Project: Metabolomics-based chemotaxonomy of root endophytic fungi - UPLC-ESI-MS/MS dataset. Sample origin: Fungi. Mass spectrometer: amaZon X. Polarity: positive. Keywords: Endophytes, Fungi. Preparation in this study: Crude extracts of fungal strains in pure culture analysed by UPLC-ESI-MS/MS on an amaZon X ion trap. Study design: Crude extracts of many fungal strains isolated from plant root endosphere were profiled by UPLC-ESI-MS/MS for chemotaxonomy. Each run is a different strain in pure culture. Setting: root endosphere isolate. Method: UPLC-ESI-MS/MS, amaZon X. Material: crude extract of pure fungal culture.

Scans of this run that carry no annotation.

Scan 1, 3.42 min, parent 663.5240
peakList <- data.frame(peak_mz = c(336.143, 422.866, 495.093, 496.048, 537.949, 549.127, 551.207, 551.534, 552.218, 563.992, 602.178, 607.279, 608.313, 646.355),
  int = c(7, 6, 41, 6, 6, 9, 100, 9, 29, 7, 6, 73, 14, 10))

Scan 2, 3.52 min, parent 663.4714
peakList <- data.frame(peak_mz = c(366.022, 494.783, 495.116, 496.232, 533.033, 549.181, 551.221, 552.261, 597.772, 607.322, 608.283, 621.991, 627.142, 645.352),
  int = c(9, 9, 25, 10, 6, 8, 83, 38, 6, 100, 21, 7, 10, 7))

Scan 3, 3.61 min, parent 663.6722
peakList <- data.frame(peak_mz = c(364.988, 495.118, 496.157, 521.272, 548.522, 551.172, 551.375, 551.696, 552.252, 607.265, 608.251, 643.179, 647.710, 659.147),
  int = c(10, 37, 26, 7, 8, 76, 11, 9, 37, 100, 21, 7, 7, 9))

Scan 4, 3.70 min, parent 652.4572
peakList <- data.frame(peak_mz = c(244.008, 406.844, 430.022, 440.086, 441.005, 556.773, 558.960, 568.674, 572.115, 604.897, 614.414, 620.116, 625.022, 634.086),
  int = c(83, 11, 14, 100, 24, 12, 9, 10, 11, 18, 17, 12, 16, 13))

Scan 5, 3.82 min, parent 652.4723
peakList <- data.frame(peak_mz = c(310.022, 389.850, 440.803, 533.647, 537.894, 555.084, 560.230, 574.084, 589.932, 606.180, 621.108, 633.093, 643.366, 643.711),
  int = c(50, 47, 31, 33, 39, 33, 44, 45, 43, 30, 44, 40, 45, 100))

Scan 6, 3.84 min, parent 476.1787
peakList <- data.frame(peak_mz = c(247.866, 344.991, 348.803, 357.835, 385.960, 406.152, 439.366, 442.993, 452.838, 456.014, 456.840, 457.994, 459.133, 474.428),
  int = c(51, 28, 38, 24, 24, 31, 41, 24, 66, 100, 34, 25, 47, 34))

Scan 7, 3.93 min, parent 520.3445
peakList <- data.frame(peak_mz = c(264.866, 269.053, 346.835, 354.991, 403.970, 430.018, 471.803, 474.863, 499.809, 500.177, 500.874, 502.102, 503.128, 504.147),
  int = c(12, 12, 12, 11, 17, 26, 19, 11, 17, 11, 16, 13, 100, 14))

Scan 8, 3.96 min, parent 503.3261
peakList <- data.frame(peak_mz = c(163.053, 191.022, 333.960, 378.963, 401.469, 404.803, 429.928, 440.907, 444.012, 451.865, 468.931, 484.026, 484.820, 486.072),
  int = c(29, 32, 62, 31, 29, 34, 45, 51, 100, 33, 40, 57, 96, 47))

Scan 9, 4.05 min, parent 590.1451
peakList <- data.frame(peak_mz = c(287.022, 343.989, 430.837, 458.843, 514.147, 526.016, 527.953, 529.893, 542.997, 544.037, 546.145, 572.010, 572.898, 588.334),
  int = c(21, 22, 21, 24, 28, 31, 69, 27, 24, 25, 32, 32, 26, 100))

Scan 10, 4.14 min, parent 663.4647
peakList <- data.frame(peak_mz = c(332.967, 454.961, 495.181, 496.095, 549.198, 551.248, 552.205, 552.491, 591.804, 607.294, 608.205, 608.515, 643.229, 644.021),
  int = c(12, 8, 29, 21, 10, 77, 27, 13, 8, 100, 28, 15, 9, 12))

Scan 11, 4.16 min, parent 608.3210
peakList <- data.frame(peak_mz = c(264.866, 292.834, 297.900, 308.953, 331.015, 375.928, 386.654, 408.147, 558.105, 559.066, 578.337, 590.941, 591.250, 592.273),
  int = c(9, 8, 27, 12, 9, 7, 8, 8, 7, 10, 8, 10, 100, 7))

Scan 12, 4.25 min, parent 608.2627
peakList <- data.frame(peak_mz = c(260.023, 311.925, 385.022, 392.903, 448.084, 471.022, 474.022, 542.910, 551.115, 562.028, 589.010, 591.244, 591.366, 592.126),
  int = c(36, 80, 50, 57, 39, 36, 36, 53, 51, 65, 57, 100, 35, 90))

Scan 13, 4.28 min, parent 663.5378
peakList <- data.frame(peak_mz = c(311.993, 320.919, 425.678, 495.125, 496.144, 551.232, 552.219, 607.328, 608.268, 613.897, 618.125, 627.083, 644.993, 646.224),
  int = c(9, 9, 8, 33, 19, 70, 44, 100, 17, 9, 17, 7, 10, 7))

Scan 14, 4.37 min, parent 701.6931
peakList <- data.frame(peak_mz = c(362.037, 363.085, 380.075, 457.111, 475.143, 476.217, 493.167, 570.233, 571.247, 588.325, 589.345, 683.449, 684.430, 685.440),
  int = c(28, 15, 12, 48, 75, 23, 16, 33, 13, 86, 35, 100, 56, 30))

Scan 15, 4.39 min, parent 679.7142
peakList <- data.frame(peak_mz = c(209.144, 227.983, 322.118, 323.117, 385.022, 435.121, 436.157, 548.277, 549.313, 566.338, 660.607, 661.487, 662.473, 663.439),
  int = c(5, 3, 19, 5, 3, 36, 9, 57, 20, 5, 3, 100, 51, 3))

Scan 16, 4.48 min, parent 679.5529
peakList <- data.frame(peak_mz = c(347.044, 348.050, 349.081, 353.934, 354.071, 435.199, 548.344, 594.001, 644.139, 660.014, 661.089, 661.463, 661.999, 662.450),
  int = c(100, 23, 20, 35, 10, 18, 17, 11, 12, 33, 10, 32, 10, 13))

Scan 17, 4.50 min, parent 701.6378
peakList <- data.frame(peak_mz = c(664.932, 680.948, 681.875, 682.848, 683.398, 683.817),
  int = c(3, 21, 100, 33, 3, 51))

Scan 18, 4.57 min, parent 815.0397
peakList <- data.frame(peak_mz = c(362.129, 380.076, 457.223, 475.217, 493.174, 570.326, 588.323, 589.314, 683.464, 701.446, 702.514, 796.572, 797.588, 798.555),
  int = c(24, 20, 48, 50, 19, 47, 47, 26, 22, 74, 26, 100, 82, 28))

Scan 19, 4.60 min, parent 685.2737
peakList <- data.frame(peak_mz = c(333.006, 353.983, 359.834, 374.986, 376.953, 601.133, 621.240, 622.151, 649.966, 665.218, 665.928, 667.099, 667.932, 668.253),
  int = c(9, 100, 8, 10, 7, 8, 12, 7, 8, 10, 14, 18, 19, 20))

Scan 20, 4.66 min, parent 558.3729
peakList <- data.frame(peak_mz = c(456.895, 467.978, 469.925, 470.937, 471.968, 481.996, 495.935, 496.974, 511.955, 513.997, 514.964, 515.943, 540.018, 540.977),
  int = c(6, 7, 100, 42, 6, 13, 9, 8, 6, 28, 39, 4, 18, 11))

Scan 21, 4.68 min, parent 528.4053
peakList <- data.frame(peak_mz = c(274.921, 275.979, 399.928, 409.027, 440.992, 441.987, 452.958, 458.933, 466.973, 483.172, 484.993, 486.019, 503.027, 510.937),
  int = c(83, 8, 3, 6, 100, 7, 2, 5, 7, 2, 69, 8, 9, 2))

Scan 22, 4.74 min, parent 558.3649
peakList <- data.frame(peak_mz = c(456.956, 468.010, 469.975, 470.943, 471.995, 481.972, 485.951, 495.957, 497.007, 511.984, 513.990, 514.957, 540.002, 540.948),
  int = c(7, 7, 100, 37, 5, 11, 3, 12, 6, 3, 30, 18, 15, 6))

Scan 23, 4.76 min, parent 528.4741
peakList <- data.frame(peak_mz = c(274.955, 275.970, 409.009, 414.962, 441.031, 442.006, 453.013, 459.028, 466.969, 483.046, 484.993, 485.949, 503.054, 511.041),
  int = c(64, 5, 4, 3, 100, 14, 3, 9, 6, 4, 83, 7, 9, 6))

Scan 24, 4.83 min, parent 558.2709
peakList <- data.frame(peak_mz = c(456.959, 468.008, 469.952, 470.952, 471.968, 481.935, 485.905, 495.972, 496.972, 513.993, 514.990, 538.050, 539.969, 540.978),
  int = c(6, 7, 100, 34, 5, 11, 3, 14, 4, 30, 14, 4, 15, 8))

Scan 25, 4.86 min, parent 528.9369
peakList <- data.frame(peak_mz = c(274.947, 275.926, 440.978, 441.981, 460.103, 460.954, 483.094, 485.018, 485.991, 503.060, 509.077, 509.992, 511.050, 512.146),
  int = c(61, 15, 100, 24, 6, 6, 6, 93, 13, 10, 6, 6, 26, 6))

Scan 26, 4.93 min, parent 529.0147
peakList <- data.frame(peak_mz = c(274.970, 401.928, 440.990, 459.035, 483.070, 484.984, 485.948, 492.052, 496.954, 499.895, 509.121, 510.032, 511.088, 512.124),
  int = c(38, 17, 79, 15, 21, 100, 38, 21, 19, 33, 22, 25, 33, 21))

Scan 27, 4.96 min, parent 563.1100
peakList <- data.frame(peak_mz = c(310.950, 334.772, 402.040, 471.068, 501.113, 506.084, 516.977, 518.007, 519.024, 525.141, 543.058, 544.046, 545.115, 546.054),
  int = c(26, 22, 23, 26, 23, 24, 100, 20, 59, 20, 44, 34, 99, 21))

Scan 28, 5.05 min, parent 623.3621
peakList <- data.frame(peak_mz = c(313.064, 315.013, 315.967, 330.954, 331.999, 492.850, 572.233, 603.098, 604.066),
  int = c(2, 100, 16, 28, 6, 8, 3, 3, 3))

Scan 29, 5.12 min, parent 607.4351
peakList <- data.frame(peak_mz = c(288.847, 314.957, 315.847, 337.978, 338.918, 339.908, 397.116, 418.930, 499.965, 526.012, 560.679, 562.021, 587.046, 589.025),
  int = c(32, 100, 19, 23, 97, 19, 19, 50, 29, 20, 26, 35, 47, 39))

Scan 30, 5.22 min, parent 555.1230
peakList <- data.frame(peak_mz = c(242.940, 288.937, 364.961, 410.147, 424.839, 461.897, 474.904, 492.949, 493.821, 525.039, 535.057, 536.116, 537.024, 538.293),
  int = c(56, 100, 53, 48, 62, 70, 45, 83, 53, 57, 59, 48, 66, 48))

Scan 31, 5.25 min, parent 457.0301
peakList <- data.frame(peak_mz = c(226.983, 264.997, 280.981, 282.948, 345.022, 346.055, 363.084, 403.079, 419.048, 421.058, 437.053, 438.091, 439.055, 440.052),
  int = c(22, 29, 25, 20, 44, 23, 29, 29, 24, 35, 100, 31, 83, 42))

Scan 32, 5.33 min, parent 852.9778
peakList <- data.frame(peak_mz = c(398.184, 399.187, 560.325, 706.440, 707.417, 708.401),
  int = c(18, 5, 4, 100, 45, 10))

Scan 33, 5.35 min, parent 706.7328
peakList <- data.frame(peak_mz = c(380.180, 398.194, 399.204, 400.232, 415.051, 431.772, 560.304, 561.305, 562.311, 631.302, 688.258),
  int = c(10, 59, 21, 3, 2, 2, 100, 34, 5, 2, 5))

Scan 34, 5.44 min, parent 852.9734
peakList <- data.frame(peak_mz = c(380.146, 398.200, 399.246, 515.210, 516.157, 582.058, 582.991, 583.194, 584.112, 706.433, 707.410, 708.402, 834.276, 850.466),
  int = c(4, 20, 5, 3, 4, 3, 6, 3, 4, 100, 47, 10, 4, 3))

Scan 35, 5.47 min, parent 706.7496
peakList <- data.frame(peak_mz = c(398.188, 399.175, 560.301, 561.280, 590.019, 591.014, 592.004, 598.989, 643.161, 686.195, 687.195, 688.142, 688.873, 689.226),
  int = c(63, 18, 100, 49, 24, 31, 16, 22, 12, 26, 63, 42, 12, 16))

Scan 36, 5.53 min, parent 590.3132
peakList <- data.frame(peak_mz = c(451.874, 479.919, 488.017, 507.943, 509.986, 510.968, 527.992, 528.955, 553.970, 554.958, 570.006, 571.039, 571.966, 572.975),
  int = c(6, 5, 5, 5, 54, 26, 43, 12, 50, 25, 9, 7, 100, 27))

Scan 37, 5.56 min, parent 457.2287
peakList <- data.frame(peak_mz = c(264.988, 267.045, 281.010, 283.003, 363.044, 381.062, 403.132, 419.057, 421.062, 424.942, 437.027, 437.950, 439.083, 440.032),
  int = c(21, 16, 27, 18, 13, 13, 31, 18, 56, 15, 64, 30, 100, 27))

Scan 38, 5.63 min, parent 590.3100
peakList <- data.frame(peak_mz = c(365.056, 509.967, 510.976, 525.149, 526.117, 527.993, 529.009, 554.002, 554.998, 570.002, 571.213, 571.982, 572.154, 573.107),
  int = c(13, 63, 13, 24, 15, 48, 33, 53, 14, 37, 35, 100, 17, 45))

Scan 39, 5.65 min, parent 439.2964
peakList <- data.frame(peak_mz = c(227.022, 281.028, 283.055, 309.082, 323.042, 339.038, 341.040, 391.085, 403.098, 409.034, 419.009, 420.060, 421.084, 422.053),
  int = c(13, 7, 12, 14, 13, 7, 8, 9, 27, 13, 29, 11, 100, 29))

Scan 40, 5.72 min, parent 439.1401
peakList <- data.frame(peak_mz = c(279.008, 281.032, 297.042, 339.036, 361.132, 379.016, 391.116, 401.061, 403.072, 409.060, 419.038, 420.094, 421.098, 422.098),
  int = c(14, 14, 14, 15, 13, 15, 17, 13, 25, 15, 59, 38, 100, 30))

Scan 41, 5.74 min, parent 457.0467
peakList <- data.frame(peak_mz = c(240.993, 267.101, 283.012, 369.030, 403.086, 409.100, 419.039, 421.069, 422.070, 427.028, 437.021, 438.044, 439.066, 440.083),
  int = c(19, 19, 13, 13, 16, 22, 21, 53, 17, 14, 64, 27, 100, 24))

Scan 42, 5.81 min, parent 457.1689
peakList <- data.frame(peak_mz = c(297.054, 339.083, 381.089, 403.001, 409.047, 411.071, 419.029, 421.121, 421.954, 427.089, 437.056, 438.022, 439.062, 440.114),
  int = c(11, 11, 12, 13, 12, 11, 26, 56, 12, 16, 89, 34, 100, 28))

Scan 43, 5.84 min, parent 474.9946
peakList <- data.frame(peak_mz = c(298.999, 311.052, 329.061, 347.079, 363.000, 409.016, 421.073, 437.088, 438.102, 439.052, 455.068, 456.072, 457.085, 458.055),
  int = c(23, 16, 18, 27, 13, 13, 18, 33, 26, 39, 100, 49, 93, 47))

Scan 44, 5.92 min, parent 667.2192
peakList <- data.frame(peak_mz = c(297.054, 298.972, 330.966, 331.936, 358.048, 358.959, 372.154, 374.973, 439.991, 574.119, 609.358, 647.111, 648.089, 649.264),
  int = c(4, 6, 79, 7, 20, 100, 5, 8, 5, 4, 4, 6, 6, 7))

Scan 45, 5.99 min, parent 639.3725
peakList <- data.frame(peak_mz = c(300.050, 329.001, 331.017, 332.063, 345.873, 359.025, 507.004, 525.102, 594.156, 597.111, 619.145, 620.129, 621.123, 622.059),
  int = c(12, 11, 99, 15, 14, 12, 13, 21, 17, 100, 27, 19, 12, 13))

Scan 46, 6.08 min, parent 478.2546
peakList <- data.frame(peak_mz = c(196.026, 197.028, 406.045, 424.042, 440.055, 441.103, 442.059, 458.104, 459.143, 460.093, 461.048),
  int = c(12, 3, 3, 3, 3, 3, 8, 9, 9, 100, 27))

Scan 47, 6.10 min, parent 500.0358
peakList <- data.frame(peak_mz = c(285.100, 303.984, 346.959, 366.868, 409.995, 428.015, 451.076, 463.051, 464.036, 465.135, 480.081, 481.124, 482.102, 483.079),
  int = c(11, 11, 9, 12, 10, 8, 12, 27, 12, 10, 43, 68, 100, 51))

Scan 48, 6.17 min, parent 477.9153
peakList <- data.frame(peak_mz = c(196.009, 228.973, 285.077, 414.030, 423.091, 424.080, 425.058, 440.020, 441.072, 442.087, 458.061, 459.100, 460.077, 461.065),
  int = c(10, 6, 6, 5, 8, 9, 5, 11, 28, 19, 32, 71, 100, 21))

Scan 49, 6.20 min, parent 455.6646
peakList <- data.frame(peak_mz = c(279.010, 289.006, 373.096, 379.091, 401.078, 407.029, 419.076, 420.087, 421.069, 435.047, 436.063, 437.039, 438.048, 439.059),
  int = c(20, 13, 20, 13, 40, 16, 78, 44, 21, 16, 24, 100, 69, 27))

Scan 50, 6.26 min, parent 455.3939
peakList <- data.frame(peak_mz = c(225.061, 255.024, 265.010, 280.994, 283.025, 297.041, 367.002, 379.048, 407.050, 419.083, 435.082, 436.039, 437.056, 438.038),
  int = c(13, 14, 21, 13, 23, 15, 15, 27, 15, 64, 55, 24, 100, 42))

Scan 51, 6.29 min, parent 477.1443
peakList <- data.frame(peak_mz = c(207.041, 241.075, 301.073, 422.042, 423.060, 424.071, 439.084, 440.020, 441.088, 442.083, 457.108, 458.060, 459.112, 460.092),
  int = c(11, 10, 16, 15, 16, 9, 25, 28, 46, 20, 65, 64, 100, 84))

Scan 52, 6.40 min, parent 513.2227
peakList <- data.frame(peak_mz = c(316.995, 387.020, 388.023, 403.025, 404.016, 443.010, 455.104, 460.070, 475.051, 477.038, 493.091, 494.054, 495.058, 495.974),
  int = c(10, 100, 19, 28, 5, 9, 6, 4, 4, 4, 17, 11, 11, 15))

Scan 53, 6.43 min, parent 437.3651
peakList <- data.frame(peak_mz = c(179.061, 276.966, 295.009, 325.034, 363.028, 389.037, 399.073, 401.041, 401.982, 407.053, 417.075, 418.070, 419.026, 420.057),
  int = c(40, 17, 15, 16, 30, 17, 17, 29, 17, 23, 74, 31, 100, 37))

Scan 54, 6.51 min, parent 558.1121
peakList <- data.frame(peak_mz = c(246.998, 302.991, 303.949, 304.952, 306.942, 469.921, 495.939, 512.010, 513.991, 514.965, 533.367, 534.774, 539.186, 540.101),
  int = c(23, 26, 29, 100, 44, 36, 40, 23, 32, 21, 16, 17, 18, 23))

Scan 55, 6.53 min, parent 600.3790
peakList <- data.frame(peak_mz = c(394.805, 468.009, 510.017, 511.016, 512.027, 513.032, 523.025, 538.053, 539.008, 554.122, 555.045, 556.041, 557.060, 583.158),
  int = c(4, 7, 17, 6, 100, 34, 13, 19, 13, 9, 26, 35, 11, 6))

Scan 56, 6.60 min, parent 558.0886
peakList <- data.frame(peak_mz = c(441.026, 470.009, 480.963, 483.018, 494.936, 499.039, 512.012, 513.095, 520.157, 523.129, 538.116, 539.170, 540.110, 541.139),
  int = c(24, 26, 27, 24, 32, 28, 24, 27, 29, 31, 97, 100, 77, 45))

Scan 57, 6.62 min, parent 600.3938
peakList <- data.frame(peak_mz = c(302.961, 420.898, 471.979, 510.070, 512.030, 524.042, 555.027, 556.067, 557.115, 563.151, 580.135, 581.122, 582.166, 583.294),
  int = c(69, 34, 52, 33, 100, 37, 36, 48, 40, 49, 39, 70, 52, 48))

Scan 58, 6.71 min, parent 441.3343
peakList <- data.frame(peak_mz = c(171.054, 227.037, 229.055, 267.051, 283.040, 285.104, 334.992, 365.074, 385.052, 393.102, 405.065, 421.077, 423.069, 424.038),
  int = c(23, 30, 68, 36, 25, 26, 27, 37, 30, 24, 74, 43, 100, 41))

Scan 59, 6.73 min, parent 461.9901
peakList <- data.frame(peak_mz = c(196.020, 213.992, 370.067, 382.151, 390.050, 408.072, 424.070, 425.090, 426.079, 427.050, 442.060, 443.067, 444.093, 445.054),
  int = c(15, 15, 8, 6, 10, 20, 14, 9, 40, 8, 64, 23, 100, 29))

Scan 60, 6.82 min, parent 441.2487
peakList <- data.frame(peak_mz = c(209.030, 227.020, 228.991, 245.023, 267.041, 285.056, 393.037, 403.059, 405.108, 406.056, 421.055, 422.097, 423.090, 424.066),
  int = c(24, 17, 35, 19, 43, 29, 20, 25, 44, 17, 67, 32, 100, 51))

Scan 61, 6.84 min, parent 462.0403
peakList <- data.frame(peak_mz = c(196.052, 213.998, 249.004, 408.065, 424.047, 426.085, 427.037, 442.109, 443.112, 444.074, 445.078),
  int = c(10, 3, 4, 4, 5, 10, 3, 16, 8, 100, 25))

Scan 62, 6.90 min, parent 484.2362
peakList <- data.frame(peak_mz = c(218.014, 220.052, 270.990, 288.979, 421.972, 423.096, 439.026, 440.119, 448.054, 449.040, 464.087, 465.030, 466.097, 467.080),
  int = c(4, 6, 4, 4, 3, 3, 3, 4, 12, 4, 7, 6, 100, 33))

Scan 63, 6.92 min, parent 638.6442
peakList <- data.frame(peak_mz = c(344.997, 372.039, 373.068, 374.002, 388.058, 388.975, 601.164, 605.177, 606.192, 618.223, 619.144, 619.364, 620.059, 621.019),
  int = c(30, 22, 100, 31, 19, 35, 19, 19, 21, 63, 37, 23, 67, 25))

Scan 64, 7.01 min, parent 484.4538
peakList <- data.frame(peak_mz = c(288.994, 394.009, 423.002, 438.028, 446.023, 447.021, 448.004, 449.090, 463.949, 464.192, 465.054, 466.044, 467.111, 468.094),
  int = c(9, 6, 9, 9, 9, 8, 19, 16, 20, 11, 36, 100, 45, 7))

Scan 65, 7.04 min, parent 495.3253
peakList <- data.frame(peak_mz = c(316.969, 387.054, 388.026, 421.932, 425.067, 436.977, 457.056, 458.054, 459.086, 475.071, 476.051, 477.039, 478.110, 479.022),
  int = c(15, 100, 14, 3, 6, 5, 5, 14, 5, 8, 19, 8, 6, 4))

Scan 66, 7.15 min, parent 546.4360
peakList <- data.frame(peak_mz = c(236.037, 372.072, 390.045, 423.090, 451.103, 492.246, 494.183, 510.266, 511.311, 512.225, 513.224, 527.225, 528.247, 529.253),
  int = c(100, 63, 24, 22, 16, 20, 39, 39, 15, 72, 30, 18, 51, 18))

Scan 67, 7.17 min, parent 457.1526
peakList <- data.frame(peak_mz = c(257.012, 275.020, 393.063, 396.035, 407.062, 409.125, 414.015, 419.074, 421.078, 422.070, 437.064, 438.043, 439.056, 440.051),
  int = c(21, 15, 20, 17, 15, 17, 21, 21, 39, 21, 72, 75, 100, 62))

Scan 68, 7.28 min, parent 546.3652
peakList <- data.frame(peak_mz = c(236.023, 372.087, 373.076, 389.998, 414.087, 474.070, 475.122, 476.103, 510.159, 512.181, 526.212, 527.125, 528.234, 529.125),
  int = c(81, 48, 28, 44, 27, 39, 48, 28, 46, 73, 82, 79, 100, 76))

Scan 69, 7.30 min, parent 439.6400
peakList <- data.frame(peak_mz = c(225.019, 242.998, 244.011, 255.036, 265.017, 283.030, 321.082, 333.040, 403.075, 409.045, 419.020, 420.023, 421.070, 422.064),
  int = c(32, 22, 22, 29, 53, 58, 15, 15, 13, 28, 23, 15, 100, 28))

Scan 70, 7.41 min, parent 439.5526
peakList <- data.frame(peak_mz = c(243.024, 283.044, 296.999, 308.985, 339.073, 351.122, 367.055, 391.077, 403.074, 409.076, 419.019, 420.113, 421.097, 422.045),
  int = c(13, 22, 12, 11, 11, 11, 17, 14, 26, 28, 41, 21, 100, 30))

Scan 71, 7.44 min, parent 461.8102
peakList <- data.frame(peak_mz = c(214.003, 231.099, 257.086, 372.017, 400.044, 408.070, 418.110, 424.072, 425.095, 426.088, 441.072, 442.077, 443.072, 444.064),
  int = c(15, 16, 11, 20, 12, 39, 17, 62, 21, 83, 24, 96, 45, 100))

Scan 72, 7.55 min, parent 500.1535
peakList <- data.frame(peak_mz = c(208.016, 224.959, 244.973, 278.011, 314.997, 372.999, 427.952, 452.983, 454.047, 464.135, 480.135, 481.126, 482.087, 483.037),
  int = c(34, 15, 15, 15, 36, 34, 15, 13, 28, 15, 40, 70, 100, 39))

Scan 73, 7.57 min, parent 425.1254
peakList <- data.frame(peak_mz = c(229.037, 281.048, 283.042, 299.026, 301.001, 335.050, 337.058, 353.047, 387.067, 393.060, 405.097, 406.100, 407.113, 408.080),
  int = c(26, 23, 28, 28, 25, 34, 18, 48, 18, 23, 99, 56, 100, 33))

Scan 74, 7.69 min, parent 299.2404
peakList <- data.frame(peak_mz = c(133.099, 195.084, 210.959, 225.084, 227.898, 228.992, 232.834, 253.022, 269.091, 278.743, 279.019, 280.019, 280.916, 282.015),
  int = c(54, 7, 18, 9, 20, 22, 10, 20, 9, 17, 100, 41, 17, 23))

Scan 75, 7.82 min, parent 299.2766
peakList <- data.frame(peak_mz = c(133.030, 181.053, 223.053, 226.954, 236.085, 241.084, 255.036, 262.147, 269.033, 270.025, 279.007, 279.981, 281.013, 281.990),
  int = c(26, 10, 10, 11, 18, 9, 10, 18, 11, 17, 100, 28, 55, 18))

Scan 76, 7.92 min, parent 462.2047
peakList <- data.frame(peak_mz = c(408.099, 426.075, 427.117, 442.113, 443.144, 444.074, 445.075),
  int = c(7, 17, 4, 3, 3, 100, 27))

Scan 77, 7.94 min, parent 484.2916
peakList <- data.frame(peak_mz = c(253.062, 356.996, 386.958, 394.085, 409.070, 422.104, 440.106, 448.067, 449.074, 456.081, 464.059, 465.137, 466.054, 467.072),
  int = c(5, 3, 3, 4, 3, 3, 8, 25, 10, 5, 7, 5, 100, 39))

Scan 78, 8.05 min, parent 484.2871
peakList <- data.frame(peak_mz = c(178.074, 253.015, 270.999, 422.063, 423.055, 438.059, 440.102, 446.040, 448.078, 449.113, 464.059, 465.082, 466.060, 467.083),
  int = c(6, 8, 6, 18, 7, 11, 7, 8, 18, 8, 24, 22, 100, 38))

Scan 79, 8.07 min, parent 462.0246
peakList <- data.frame(peak_mz = c(213.970, 398.087, 408.069, 415.031, 416.021, 424.052, 425.112, 426.078, 427.054, 428.066, 442.084, 443.102, 444.054, 445.040),
  int = c(6, 9, 16, 45, 13, 13, 24, 43, 9, 6, 37, 75, 100, 16))

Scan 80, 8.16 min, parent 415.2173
peakList <- data.frame(peak_mz = c(119.069, 120.051, 126.978, 133.022, 151.076, 246.961, 258.962, 276.978, 278.972, 294.973, 378.068, 396.049, 396.959, 398.078),
  int = c(100, 6, 7, 15, 5, 5, 6, 10, 8, 19, 5, 14, 15, 3))

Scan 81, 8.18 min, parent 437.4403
peakList <- data.frame(peak_mz = c(215.001, 278.931, 302.966, 303.930, 348.923, 367.052, 391.050, 399.062, 401.073, 405.194, 406.945, 417.064, 419.057, 419.957),
  int = c(12, 9, 100, 14, 11, 9, 22, 37, 15, 10, 9, 30, 26, 12))

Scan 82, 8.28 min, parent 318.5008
peakList <- data.frame(peak_mz = c(135.111, 243.048, 265.128, 270.215, 282.171, 283.097, 284.939, 300.137, 301.145),
  int = c(2, 2, 6, 2, 45, 11, 2, 100, 11))

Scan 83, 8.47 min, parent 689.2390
peakList <- data.frame(peak_mz = c(301.017, 301.999, 356.052, 391.964, 409.992, 410.991, 429.985),
  int = c(27, 4, 12, 7, 100, 21, 3))

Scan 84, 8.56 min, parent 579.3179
peakList <- data.frame(peak_mz = c(298.937, 301.035, 302.006, 425.117, 443.143, 444.087, 505.201, 508.063, 543.134, 559.169, 560.114, 561.250),
  int = c(2, 100, 16, 5, 10, 5, 3, 3, 4, 6, 5, 5))

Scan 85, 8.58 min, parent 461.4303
peakList <- data.frame(peak_mz = c(189.078, 206.936, 213.087, 214.058, 261.083, 407.115, 408.139, 424.112, 425.091, 426.140, 441.087, 442.035, 443.106, 444.062),
  int = c(8, 11, 5, 6, 5, 8, 8, 13, 31, 29, 11, 15, 100, 64))

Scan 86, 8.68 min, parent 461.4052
peakList <- data.frame(peak_mz = c(213.986, 342.001, 370.065, 384.136, 398.053, 408.107, 416.160, 424.045, 425.115, 426.088, 441.062, 442.104, 443.125, 444.057),
  int = c(15, 6, 6, 6, 7, 20, 8, 19, 19, 51, 22, 44, 76, 100))

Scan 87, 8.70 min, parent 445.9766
peakList <- data.frame(peak_mz = c(196.095, 213.977, 233.096, 356.080, 372.045, 382.133, 392.141, 408.075, 410.073, 411.101, 426.094, 427.091, 428.071, 429.061),
  int = c(3, 6, 5, 7, 3, 3, 9, 9, 60, 6, 25, 8, 100, 9))

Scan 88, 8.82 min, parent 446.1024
peakList <- data.frame(peak_mz = c(196.026, 213.955, 248.994, 356.066, 392.064, 400.143, 408.087, 409.162, 410.079, 411.021, 426.115, 427.104, 428.084, 429.073),
  int = c(15, 6, 8, 13, 7, 6, 9, 4, 67, 10, 36, 10, 100, 23))

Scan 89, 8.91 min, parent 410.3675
peakList <- data.frame(peak_mz = c(170.038, 213.995, 215.102, 265.061, 392.107, 393.080),
  int = c(2, 19, 17, 2, 100, 27))

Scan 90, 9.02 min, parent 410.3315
peakList <- data.frame(peak_mz = c(159.046, 170.008, 171.048, 197.097, 199.056, 213.981, 215.086, 223.002, 223.989, 265.039, 392.113, 393.086),
  int = c(2, 6, 2, 3, 7, 22, 11, 4, 4, 2, 100, 23))

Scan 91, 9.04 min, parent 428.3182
peakList <- data.frame(peak_mz = c(196.048, 214.009, 215.047, 325.036, 338.079, 356.024, 357.051, 384.106, 392.074, 393.031, 408.126, 409.107, 410.078, 411.067),
  int = c(5, 16, 3, 2, 5, 41, 8, 4, 17, 5, 10, 5, 100, 17))
